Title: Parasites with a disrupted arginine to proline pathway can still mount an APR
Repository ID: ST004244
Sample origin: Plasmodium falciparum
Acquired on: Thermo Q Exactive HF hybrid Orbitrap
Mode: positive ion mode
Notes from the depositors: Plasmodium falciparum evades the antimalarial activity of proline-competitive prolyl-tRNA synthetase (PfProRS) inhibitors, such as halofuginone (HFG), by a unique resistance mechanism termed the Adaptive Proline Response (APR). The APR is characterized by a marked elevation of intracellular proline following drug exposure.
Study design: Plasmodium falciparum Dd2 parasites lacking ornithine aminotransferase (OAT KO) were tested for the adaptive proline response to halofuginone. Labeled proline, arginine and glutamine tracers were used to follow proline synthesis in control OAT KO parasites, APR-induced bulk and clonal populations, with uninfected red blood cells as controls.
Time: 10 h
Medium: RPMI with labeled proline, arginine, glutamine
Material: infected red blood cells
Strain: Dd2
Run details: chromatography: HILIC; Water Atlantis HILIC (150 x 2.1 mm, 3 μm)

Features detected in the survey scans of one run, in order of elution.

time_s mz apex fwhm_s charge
562 102.128 5.3e5 2 -
562 167.013 2.3e6 3 -
563 216.085 1.3e6 3 -
563 141.000 9.0e5 9 -
563 199.189 5.2e5 1 -
563 187.225 1.4e6 2 -
563 178.116 1.3e6 1 -
563 177.115 8.8e5 3 -
563 176.116 8.2e5 4 -
563 118.065 6.7e5 2 -
563 172.133 6.4e5 2 1
563 320.213 4.6e5 3 1
564 144.102 3.8e6 2 1
564 123.055 7.8e5 1 -
564 177.115 7.3e5 6 -
564 167.013 2.4e6 2 -
564 116.071 4.9e5 1 -
564 194.154 4.2e5 40 -
564 135.097 3.2e6 1 -
564 118.071 2.6e6 1 -
564 118.065 7.0e5 1 -
564 115.087 4.3e5 1 -
565 133.097 3.1e6 1 -
565 158.027 2.2e6 2 -
565 216.085 1.3e6 7 -
565 163.133 1.3e6 4 -
565 157.079 7.0e5 1 -
565 197.173 5.2e5 34 1
565 71.062 5.2e5 1 -
565 177.124 7.5e5 4 1
565 177.115 7.0e5 3 -
565 100.075 3.4e6 2 -
565 187.225 1.6e6 6 -
565 199.101 1.3e6 9 -
565 144.982 7.2e5 18 -
566 157.079 3.8e6 1 -
566 156.077 3.0e6 5 -
566 141.000 8.2e5 5 -
567 141.958 8.1e5 2 -
567 182.985 7.2e5 2 -
567 179.061 1.1e6 2 -
568 137.102 4.5e5 4 -
568 71.062 2.5e6 5 1
568 158.027 2.4e6 5 -
568 100.075 3.2e6 2 -
568 70.065 1.5e6 5 1
568 72.081 1.2e6 1 -
568 179.061 1.4e6 2 1
568 89.107 9.7e5 1 -
568 219.050 8.2e5 3 -
568 134.094 8.0e5 4 -
568 177.061 7.5e5 5 1
568 102.128 5.7e5 14 -
569 155.079 2.7e6 5 1
569 163.133 1.4e6 15 -
569 173.053 4.0e5 3 -
569 119.074 2.4e6 4 1
569 89.107 3.4e6 1 -
569 134.100 2.7e6 1 1
570 119.074 1.7e6 1 -
570 73.078 1.0e6 1 -
570 118.074 4.3e5 3 -
570 167.013 1.5e6 5 -
570 130.086 8.3e5 1 -
570 245.156 4.4e5 4 -
571 74.096 1.7e6 2 -
571 118.086 2.7e6 4 -
571 90.104 1.7e6 1 -
571 156.077 1.2e6 6 -
571 118.090 4.6e5 3 -
571 219.050 4.1e5 2 -
571 118.065 7.1e5 12 -
572 73.078 2.7e6 3 -
572 131.090 1.6e6 1 -
572 70.065 7.5e5 2 -
572 177.122 6.8e5 2 -
572 191.135 6.2e5 4 -
572 170.098 4.3e5 1 -
572 90.104 2.3e6 1 1
572 73.084 1.8e6 1 -
572 74.096 1.6e6 1 -
572 141.958 6.6e5 2 -
572 182.985 5.5e5 2 -
572 100.075 3.3e6 4 -
573 189.134 3.9e6 3 1
573 148.110 1.4e6 1 -
573 119.074 9.7e5 3 -
573 142.026 7.2e5 7 -
573 219.141 5.0e5 3 -
573 347.148 4.1e5 4 -
573 117.074 2.1e6 2 -
573 90.104 2.0e6 4 -
573 216.085 1.5e6 6 -
574 100.075 2.9e6 2 -
574 73.078 2.2e6 1 1
574 74.096 1.5e6 2 -
575 101.107 5.1e5 4 -
575 521.234 5.0e5 4 1
575 337.181 4.9e5 4 -
575 331.164 4.2e5 4 -
575 125.986 2.8e6 2 -
575 231.065 1.6e6 4 -
575 102.091 4.2e5 4 -
575 359.163 2.5e6 4 1
575 134.100 8.6e5 4 -
575 527.251 1.3e6 4 -
575 331.147 8.4e5 6 1
575 219.141 4.6e5 2 -
575 499.252 4.1e5 4 -
576 309.165 1.3e6 6 1
576 170.098 1.4e6 1 -
576 185.069 7.1e5 6 -
576 158.027 3.1e6 7 -
577 141.000 1.0e6 4 -
577 231.116 9.7e5 56 -
577 100.076 2.8e6 2 -
577 130.089 9.0e5 5 -
577 74.096 1.5e6 2 -
577 175.119 3.8e6 6 -
577 167.013 1.3e6 3 -
578 118.086 2.1e6 1 -
578 115.087 1.6e6 2 -
578 229.154 1.1e6 5 1
578 131.090 1.5e6 3 -
578 102.128 5.2e5 5 -
579 158.027 2.9e6 3 1
579 100.075 3.3e6 3 -
579 117.087 2.3e6 2 -
580 115.087 1.1e6 2 -
580 279.093 1.2e6 15 -
580 203.150 9.1e5 5 -
580 84.081 3.9e6 2 -
581 178.123 5.8e5 2 -
581 125.986 2.9e6 5 -
581 172.133 6.5e5 17 -
581 118.086 2.2e6 6 -
581 117.087 1.6e6 4 -
581 163.133 1.3e6 2 -
581 84.960 1.1e6 1 -
582 74.096 1.8e6 5 -
582 167.013 1.3e6 3 -
582 125.986 2.7e6 1 -
582 130.159 6.8e5 11 -
582 118.065 6.5e5 2 -
582 141.958 8.1e5 1 -
582 142.026 6.0e5 2 -
582 182.985 5.2e5 1 -
582 141.000 7.9e5 2 -
583 100.075 3.2e6 2 -
583 214.093 4.5e5 1 -
583 175.119 1.2e6 1 -
583 125.986 2.8e6 2 -
583 74.096 1.7e6 2 -
583 167.013 1.2e6 4 -
584 116.071 1.4e6 4 -
584 144.982 6.8e5 4 -
584 148.116 7.2e5 1 -
584 89.107 3.7e6 7 -
584 135.097 3.6e6 3 -
584 125.986 3.0e6 3 -
584 74.096 1.7e6 2 -
584 130.159 6.8e5 2 -
584 172.133 6.1e5 4 -
584 142.026 5.7e5 1 -
584 73.078 4.7e5 1 -
584 100.075 3.2e6 2 -
584 141.000 8.0e5 2 -
585 84.960 9.7e5 2 -
585 187.225 1.4e6 3 -
586 122.071 1.7e6 1 -
586 118.065 6.4e5 2 -
586 141.000 7.9e5 2 -
586 102.128 5.2e5 8 -
586 125.986 2.7e6 1 -
586 203.150 1.1e6 1 -
586 144.048 1.0e6 1 -
586 130.159 6.7e5 2 -
586 144.982 6.3e5 2 -
586 117.087 5.8e5 2 -
587 122.071 3.0e6 1 -
587 216.085 1.4e6 8 -
587 84.960 9.7e5 3 -
587 163.133 1.3e6 2 -
588 100.076 3.0e6 1 -
588 196.169 3.7e6 13 -
588 125.986 2.7e6 2 -
588 74.096 1.7e6 4 -
588 124.087 6.6e5 2 -
588 234.181 2.8e6 6 1
588 118.086 1.7e6 1 -
588 163.133 1.3e6 1 -
588 167.013 1.1e6 3 -
588 172.133 6.8e5 7 -
588 142.026 5.2e5 3 -
589 84.960 9.7e5 2 -
589 100.075 3.5e6 3 -
589 203.150 2.8e6 2 -
589 141.000 7.6e5 2 -
589 118.065 7.2e5 4 -
589 124.087 6.3e5 1 -
